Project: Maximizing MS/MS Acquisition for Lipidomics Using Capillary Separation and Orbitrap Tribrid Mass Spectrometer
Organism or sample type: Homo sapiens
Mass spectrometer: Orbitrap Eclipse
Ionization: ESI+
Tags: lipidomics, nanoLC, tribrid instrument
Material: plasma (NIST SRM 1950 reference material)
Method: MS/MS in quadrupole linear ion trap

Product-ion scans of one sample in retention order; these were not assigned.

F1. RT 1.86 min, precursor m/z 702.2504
80.885=17|148.878=31|166.954=21|167.918=20|168.905=22|221.119=96|222.213=22|223.009=42|224.982=60|225.840=18|226.915=40|228.916=43|239.183=27|239.984=19|241.210=100|297.098=38|297.972=20|298.724=43|300.293=19|355.155=22|371.136=21|371.451=19|373.152=20|460.861=22|512.851=17|547.242=24|667.308=20|684.306=22

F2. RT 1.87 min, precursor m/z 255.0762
54.941=42|56.911=100|68.963=69|71.031=50|81.050=26|83.034=68|84.969=35|97.122=70|98.913=23|109.112=25|111.132=33|114.040=37|123.015=35|125.105=33|134.971=24|137.088=47|141.984=29|149.160=20|167.141=24|173.144=21|177.115=21|180.954=26|197.009=32|199.212=49|209.192=22|218.964=36|226.979=20|237.111=40

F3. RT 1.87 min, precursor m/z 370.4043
71.083=4|73.007=6|91.055=5|98.993=5|111.009=6|112.932=4|122.977=4|149.030=79|149.964=44|166.124=5|167.124=73|168.025=41|168.880=4|226.087=9|227.050=7|278.970=3|281.151=7|281.959=17|283.088=4|284.008=9|298.058=5|299.080=58|300.018=100|326.916=4|328.076=21|328.831=3

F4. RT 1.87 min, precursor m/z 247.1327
54.925=47|56.932=60|69.954=40|92.931=29|95.075=61|100.065=50|105.002=26|107.097=45|114.952=60|116.042=26|117.016=33|119.029=31|135.099=77|145.053=37|147.083=27|149.132=40|158.951=40|160.962=48|163.074=49|168.024=26|172.977=29|176.997=58|189.139=28|202.117=45|218.998=26|223.933=47|224.257=89|229.102=100

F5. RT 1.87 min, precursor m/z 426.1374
56.953=14|57.950=4|71.049=22|71.987=5|81.065=4|121.057=11|122.104=8|139.126=28|140.128=15|149.040=4|185.104=26|186.116=17|203.042=100|204.156=62

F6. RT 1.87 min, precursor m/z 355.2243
73.000=80|75.050=4|91.030=75|135.030=3|199.026=4|269.033=19|285.047=100|337.165=4

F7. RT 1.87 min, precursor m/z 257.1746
54.990=35|56.987=46|68.970=25|71.022=21|81.078=9|83.106=11|91.089=11|92.993=9|97.122=11|105.052=8|108.010=100|122.116=37|127.126=8|136.009=47|141.152=15|142.164=49|144.984=14|147.072=8|159.012=14|168.982=9|173.184=8|197.161=9|199.125=16|201.076=16|211.156=12|215.134=13|229.071=15|239.061=14

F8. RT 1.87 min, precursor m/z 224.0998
44.900=15|54.972=14|56.971=8|58.949=7|73.000=27|73.994=18|75.068=16|84.083=6|86.061=17|89.105=14|91.059=21|91.996=20|95.072=12|100.043=30|126.006=7|130.124=8|139.983=7|142.044=18|148.947=71|150.004=100|153.065=15|156.895=7|168.061=8|174.149=8|177.920=40|204.061=8|209.118=7|209.771=7

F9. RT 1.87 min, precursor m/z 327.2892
56.986=7|66.974=8|69.040=5|71.105=4|76.974=3|89.018=7|94.993=7|98.994=100|109.141=5|113.119=4|127.108=4|137.123=5|151.933=6|153.092=17|174.945=14|210.943=3|228.136=4|229.099=5|233.063=30|243.087=4|250.996=14|309.145=3

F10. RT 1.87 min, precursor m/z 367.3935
58.968=55|68.950=10|71.070=7|83.047=9|84.963=17|90.949=3|111.094=6|117.028=11|135.072=7|144.032=3|157.022=5|158.864=3|162.990=4|175.034=4|196.817=10|214.932=5|225.971=72|235.029=4|243.993=100|262.063=8|279.256=10|281.959=3|283.209=5|284.996=3|289.346=4|308.314=5|338.985=3|349.216=13

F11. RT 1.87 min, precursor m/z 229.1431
42.934=3|54.908=12|56.893=7|66.956=3|69.011=22|73.009=5|83.059=6|84.983=4|88.112=11|100.114=100|105.140=4|108.092=45|109.086=3|114.121=12|115.058=12|123.167=5|145.037=3|150.998=7|155.001=3

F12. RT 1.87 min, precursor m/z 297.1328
54.891=33|68.927=10|71.042=11|73.056=23|75.065=6|81.071=18|83.054=6|85.071=7|90.997=19|91.929=6|93.097=7|95.016=5|97.066=8|99.096=5|109.132=4|111.045=10|121.062=5|133.147=4|135.099=5|137.085=4|139.045=7|143.078=4|225.030=35|225.906=13|226.986=100|228.973=8|281.109=12|283.042=15

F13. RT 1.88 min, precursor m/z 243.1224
54.914=59|70.951=13|85.109=9|91.014=7|95.085=17|97.103=9|98.985=10|109.003=7|112.950=52|116.051=11|121.039=8|123.105=20|127.049=12|133.140=7|139.095=10|142.179=7|143.075=7|158.911=13|160.835=8|165.041=9|169.032=8|173.048=14|183.046=12|185.103=8|187.037=8|201.035=9|225.197=23|243.121=100

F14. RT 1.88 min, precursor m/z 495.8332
64.898=37|80.991=15|107.941=20|163.955=19|220.895=15|248.882=30|261.146=27|262.792=34|268.975=17|279.047=53|295.821=16|327.200=24|331.028=15|348.768=19|350.244=18|361.957=18|378.840=20|404.972=16|408.731=21|412.375=15|433.334=27|456.748=20|460.459=21|461.207=38|476.530=18|478.233=17|478.746=100|479.255=23

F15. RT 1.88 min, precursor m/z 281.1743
54.910=9|56.935=47|65.057=8|69.061=16|72.978=49|80.958=14|83.107=14|85.001=11|89.045=12|91.043=35|97.056=15|106.943=9|109.076=16|121.006=17|123.057=17|135.021=9|148.992=21|149.950=16|151.124=27|156.994=8|165.044=15|211.074=9|225.034=12|229.094=11|239.072=12|263.221=13|264.970=45|266.991=100

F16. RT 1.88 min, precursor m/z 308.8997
56.954=11|58.970=100|117.146=9|123.085=11|127.103=4|139.153=3|245.065=3|308.901=13

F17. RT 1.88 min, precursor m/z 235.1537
56.968=100|81.081=4|101.067=4|105.054=3|109.046=3|121.012=4|123.068=8|137.152=4|146.995=3|175.146=7|177.183=3|179.093=94|189.125=4|217.023=5|218.007=4|219.068=4

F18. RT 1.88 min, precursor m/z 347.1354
64.940=13|73.017=13|97.084=15|104.967=14|106.065=15|108.122=41|109.002=27|111.036=17|121.018=25|124.059=30|136.066=18|162.884=15|164.851=19|168.973=47|171.017=17|175.130=19|184.926=19|198.821=25|201.183=25|205.950=39|213.086=19|223.795=17|224.133=100|247.174=28|291.274=20|303.252=13|319.162=18|329.089=27

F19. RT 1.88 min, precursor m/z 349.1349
56.914=17|99.131=12|108.999=6|112.886=5|114.124=3|119.016=10|147.016=100|148.897=7|228.856=17|259.220=4|271.021=4|303.138=4|331.231=11|332.321=3|349.133=33

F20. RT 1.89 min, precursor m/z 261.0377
56.942=100|68.910=26|71.025=47|80.995=46|97.081=32|107.005=37|110.994=30|121.122=61|131.889=26|135.015=51|142.126=27|145.063=28|147.046=33|148.904=72|155.120=40|159.101=47|160.022=100|163.093=26|172.919=30|175.141=30|185.217=47|187.841=37|201.094=45|203.206=29|215.933=61|216.886=27|219.060=75|243.211=66

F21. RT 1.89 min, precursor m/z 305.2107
56.934=7|58.901=4|69.013=6|70.995=4|81.068=3|83.005=3|95.120=9|98.993=3|109.080=3|111.132=17|112.102=9|121.060=4|123.092=6|133.079=6|134.987=5|137.165=3|146.993=3|149.182=5|153.062=4|161.124=5|164.040=100|179.056=4|192.993=4|202.961=4|212.921=4|244.976=5|259.260=9|287.226=11

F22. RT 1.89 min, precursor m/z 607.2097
72.918=11|133.062=10|148.975=10|167.127=18|173.024=15|221.035=65|222.051=41|224.939=100|226.023=50|227.084=28|239.165=87|239.885=30|240.188=43|295.015=25|296.118=27|298.898=19|299.315=15|299.882=55|343.961=13|369.214=12|370.109=15|370.960=10|374.281=11|421.087=14|423.877=14|449.276=31|486.348=22|531.173=15

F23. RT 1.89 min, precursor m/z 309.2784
56.963=15|58.978=100|95.131=4|117.061=5|121.078=4|123.126=13|137.072=5|150.938=3|165.095=5|207.169=3|291.193=5

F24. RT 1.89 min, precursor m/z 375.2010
73.985=25|75.097=26|83.045=38|90.994=69|93.000=22|99.019=100|108.009=15|109.027=36|136.951=30|139.018=18|151.005=18|163.010=51|164.910=27|187.131=20|188.014=17|201.112=15|205.144=22|240.053=17|254.322=21|273.098=27|277.187=17|287.101=40|288.900=39|301.006=34|332.757=18|357.106=35|359.116=24|372.954=18

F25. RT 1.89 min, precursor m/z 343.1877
56.949=11|68.952=8|73.082=34|74.891=11|81.024=7|83.014=4|91.015=37|100.974=13|105.063=58|109.088=9|120.952=5|149.122=7|163.010=100|167.078=5|176.970=4|189.013=5|219.873=5|220.256=9|228.953=5|230.989=6|233.224=4|269.321=6|270.963=7|285.104=6|315.356=6|325.162=15|326.849=20|327.245=5

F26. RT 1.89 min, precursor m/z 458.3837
84.121=10|87.959=18|109.047=13|127.029=100|133.020=10|135.173=8|153.035=9|163.000=7|171.072=6|173.105=7|175.181=7|183.880=6|185.079=8|202.978=28|219.132=6|241.214=6|247.096=8|276.249=12|311.126=7|312.280=7|330.134=6|343.133=6|386.389=6|387.825=6|390.096=6|414.018=7|415.072=6|423.259=8

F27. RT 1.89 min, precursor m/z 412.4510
56.977=8|58.888=25|66.965=10|69.102=8|87.088=28|99.999=100|100.953=13|167.873=8|182.130=16|205.148=10|209.159=8|210.014=26|211.045=9|219.839=12|239.022=16|241.155=8|273.220=12|276.136=10|299.147=10|325.055=9|328.234=9|331.832=18|336.286=18|359.184=17|366.382=16|370.214=26|377.307=8|394.465=15

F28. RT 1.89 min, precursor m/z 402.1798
72.980=8|74.009=4|91.004=7|99.059=100|100.068=33|128.959=10|148.991=11|149.947=10|167.117=13|167.910=4|171.151=15|185.133=11|221.038=17|222.124=27|225.043=40|225.987=58|227.071=6|239.026=28|240.047=30|282.075=5|295.100=10|296.126=40|299.010=6|300.102=17|313.161=3|314.088=16

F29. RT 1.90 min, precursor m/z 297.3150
56.942=33|58.986=6|69.075=21|71.027=16|72.885=37|74.880=10|81.024=36|90.985=36|93.016=12|95.056=9|97.036=11|107.135=8|108.917=4|111.046=13|133.060=10|135.096=5|139.073=10|145.115=4|151.063=5|225.044=39|226.021=20|226.760=10|227.075=100|228.880=19|261.088=11|279.234=12|281.013=10|283.024=24

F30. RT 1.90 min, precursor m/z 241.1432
42.934=17|54.947=46|57.018=95|67.009=17|68.968=56|71.038=20|83.062=52|85.041=23|85.997=21|93.083=19|95.062=25|97.008=33|104.982=24|111.054=36|121.035=41|123.072=27|124.993=16|135.021=22|140.997=23|149.156=16|156.921=59|159.072=35|185.018=20|196.919=100|197.252=19|213.040=57|222.890=23|223.247=22

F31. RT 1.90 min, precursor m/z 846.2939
80.964=8|93.113=8|148.994=9|167.041=20|221.127=31|225.071=65|226.953=11|239.029=100|288.856=9|295.025=28|298.898=14|354.997=13|360.905=13|421.254=11|452.051=13|563.789=14|603.395=10|623.636=12|640.312=8|642.881=10|659.623=14|663.261=11|699.458=8|714.301=14|765.521=13|766.608=10|783.459=12|799.671=12

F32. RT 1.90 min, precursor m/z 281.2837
55.048=15|56.953=65|66.887=10|69.093=22|70.986=18|73.084=61|81.023=32|83.033=12|85.093=35|91.015=48|95.065=20|97.094=25|105.095=11|109.021=44|111.095=23|112.982=16|123.124=25|125.016=17|135.014=17|149.091=24|150.017=24|151.012=51|179.133=19|207.045=19|223.063=12|263.023=14|264.989=55|266.903=100

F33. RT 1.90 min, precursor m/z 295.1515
56.985=7|73.022=23|91.098=25|225.099=100|226.981=15

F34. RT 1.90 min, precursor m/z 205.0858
44.920=65|55.009=40|56.937=48|58.962=25|67.012=30|69.014=40|73.035=87|80.987=66|83.050=24|91.063=29|93.060=31|95.078=68|104.975=62|107.098=63|108.982=45|119.153=62|120.954=32|123.085=59|135.061=24|136.933=69|147.111=100|149.013=60|150.982=56|160.985=59|165.121=42|178.941=54|189.062=76|192.024=31

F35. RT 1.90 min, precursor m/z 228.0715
54.983=100|56.007=47|56.916=21|59.985=25|67.053=15|69.002=8|71.029=11|72.897=13|74.083=11|81.067=15|84.059=35|88.080=12|95.035=16|97.069=12|109.054=12|110.119=7|121.090=5|123.098=8|124.132=6|133.001=6|144.072=4|148.931=5|156.947=4|167.129=4|175.000=5|182.105=7|200.136=11|210.043=23

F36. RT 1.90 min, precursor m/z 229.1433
55.904=9|61.985=10|67.082=16|69.084=33|69.979=11|81.106=14|88.008=13|88.964=9|93.040=7|100.006=100|101.020=54|106.048=12|107.935=39|108.991=36|111.139=16|113.135=8|114.955=15|123.166=8|130.062=14|141.900=9|148.038=30|149.120=16|153.080=12|156.059=14|164.974=7|202.136=13|212.115=20|213.122=8

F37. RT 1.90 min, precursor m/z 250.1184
56.925=42|58.944=100|70.025=39|80.878=27|82.912=32|83.960=31|87.089=46|88.116=47|90.923=28|97.129=26|99.125=27|101.036=74|105.082=26|116.107=22|117.082=25|118.969=44|138.039=27|144.946=21|150.109=36|161.012=36|162.119=56|170.952=21|193.128=30|194.184=70|203.892=31|213.997=34|222.111=33|232.018=82

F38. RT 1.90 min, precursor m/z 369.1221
54.950=7|57.021=17|71.000=22|73.016=62|74.099=21|90.958=66|92.058=20|92.985=7|101.094=55|102.036=14|111.017=68|112.099=29|129.018=100|129.980=27|147.003=39|147.952=13|149.018=15|150.032=12|150.962=8|167.055=13|168.925=11|270.148=16|284.905=29|285.999=100|299.991=18|301.126=16|302.100=21|355.937=43

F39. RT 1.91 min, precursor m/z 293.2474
55.010=5|57.028=11|68.944=7|70.965=4|80.961=4|85.099=3|95.039=4|96.981=3|100.944=100|102.101=6|107.082=3|109.143=4|110.959=5|123.086=17|137.116=8|145.076=5|149.077=18|161.066=4|171.111=3|201.962=4|209.172=3|217.226=4|219.169=5|233.242=6|237.131=8|247.119=4|257.136=5|275.068=8

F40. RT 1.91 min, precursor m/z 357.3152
54.932=15|56.987=52|69.995=15|71.084=15|72.957=100|73.985=16|91.004=87|92.993=57|95.120=25|99.055=30|110.960=22|114.982=38|133.140=32|135.152=20|149.162=15|191.115=19|205.004=16|227.239=19|250.135=19|254.026=17|264.916=17|270.820=32|285.190=39|286.201=36|286.885=95|287.265=22|322.225=19|339.134=36

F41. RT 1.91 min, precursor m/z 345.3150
56.995=19|83.082=12|86.017=8|95.058=18|99.980=10|109.045=13|111.005=16|121.076=11|123.016=11|125.052=8|135.164=20|163.176=8|196.236=7|197.174=8|201.089=12|204.072=26|210.024=7|222.035=100|254.034=7|255.110=13|261.010=9|263.322=8|269.093=7|282.004=8|285.080=8|299.320=13|327.197=16|328.247=19

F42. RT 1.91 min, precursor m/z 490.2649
82.994=26|89.049=21|90.861=24|99.074=100|116.889=14|118.976=12|168.003=19|184.060=13|196.855=17|257.992=12|271.092=14|274.718=13|320.137=14|336.063=13|347.354=14|371.194=20|382.057=53|390.882=15|395.679=28|401.183=18|401.860=20|402.188=13|405.302=18|416.223=13|417.969=12|419.981=34|425.919=13|446.191=15

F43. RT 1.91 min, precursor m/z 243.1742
54.985=100|57.031=63|70.999=16|82.985=16|84.941=22|94.962=17|105.063=27|108.995=14|112.946=36|114.017=16|119.041=17|123.071=22|126.949=12|133.070=16|142.046=24|143.052=12|147.052=27|149.023=31|154.863=17|157.066=24|158.884=28|165.180=18|184.915=15|187.166=36|201.993=15|215.164=14|217.203=17|224.947=16

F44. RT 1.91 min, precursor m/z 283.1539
54.903=11|88.040=38|142.077=100

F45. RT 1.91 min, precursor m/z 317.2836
54.930=39|56.942=66|68.961=37|71.052=38|81.044=33|84.905=37|86.074=51|91.009=31|94.976=89|97.120=100|109.057=42|111.000=36|148.956=87|150.097=31|163.189=47|165.016=31|169.142=43|176.064=33|185.227=29|187.038=34|193.205=66|201.249=43|215.188=68|226.097=35|243.123=43|257.035=46|281.094=36|299.096=54

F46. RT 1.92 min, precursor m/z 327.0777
67.097=3|72.983=6|85.073=3|90.008=3|90.974=12|94.980=5|98.984=32|111.077=8|152.971=8|154.078=8|164.986=3|199.043=3|215.024=5|221.038=89|225.020=36|226.912=6|228.925=6|232.913=3|233.995=12|239.012=100|251.134=3|252.059=10|267.802=3

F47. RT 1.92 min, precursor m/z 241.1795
42.914=16|55.039=33|56.906=67|67.002=16|69.061=42|71.064=38|81.100=14|83.034=57|85.067=31|86.030=23|93.072=16|97.075=25|100.055=14|104.948=26|109.094=26|110.995=14|113.974=19|119.054=15|120.974=16|123.045=15|135.101=17|156.945=55|158.914=26|185.202=38|195.102=14|197.061=100|213.053=58|223.097=44

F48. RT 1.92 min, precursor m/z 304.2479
54.935=7|69.003=41|70.937=4|73.008=5|80.974=4|82.992=5|94.971=3|98.972=18|111.109=100|113.039=15|143.014=5|146.999=3|191.062=4|199.256=4|201.980=4|214.876=6|215.208=3|276.159=4

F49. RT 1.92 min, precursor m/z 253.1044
55.079=18|56.976=60|68.973=23|81.022=40|82.956=16|85.038=37|89.048=13|95.033=31|97.015=29|98.992=100|107.044=16|111.017=19|119.052=13|121.120=13|122.962=39|133.117=17|137.062=19|140.971=76|147.032=18|151.034=26|169.071=13|179.048=34|194.974=12|197.152=98|211.099=12|225.062=19|228.975=12|235.215=17

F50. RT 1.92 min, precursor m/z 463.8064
64.928=5|72.920=14|91.066=16|149.017=9|166.964=15|168.086=4|169.191=3|225.211=5|285.849=4|301.289=5|316.916=4|342.777=9|343.180=7|349.875=4|358.885=25|360.064=34|360.974=100|371.718=4|395.868=3|407.916=10|408.230=6|425.506=5|425.885=10|428.958=7|431.051=72|446.128=4|446.828=4|448.893=3

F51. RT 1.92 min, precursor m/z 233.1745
54.916=22|57.032=100|69.057=33|81.090=27|93.047=24|97.104=22|105.043=45|107.140=40|109.027=24|118.982=26|121.001=38|131.075=13|135.116=26|137.090=12|145.021=44|149.054=27|150.994=14|159.020=40|162.875=12|168.981=18|173.151=13|175.145=20|176.946=39|186.993=21|189.201=22|191.072=21|205.001=27|215.094=40
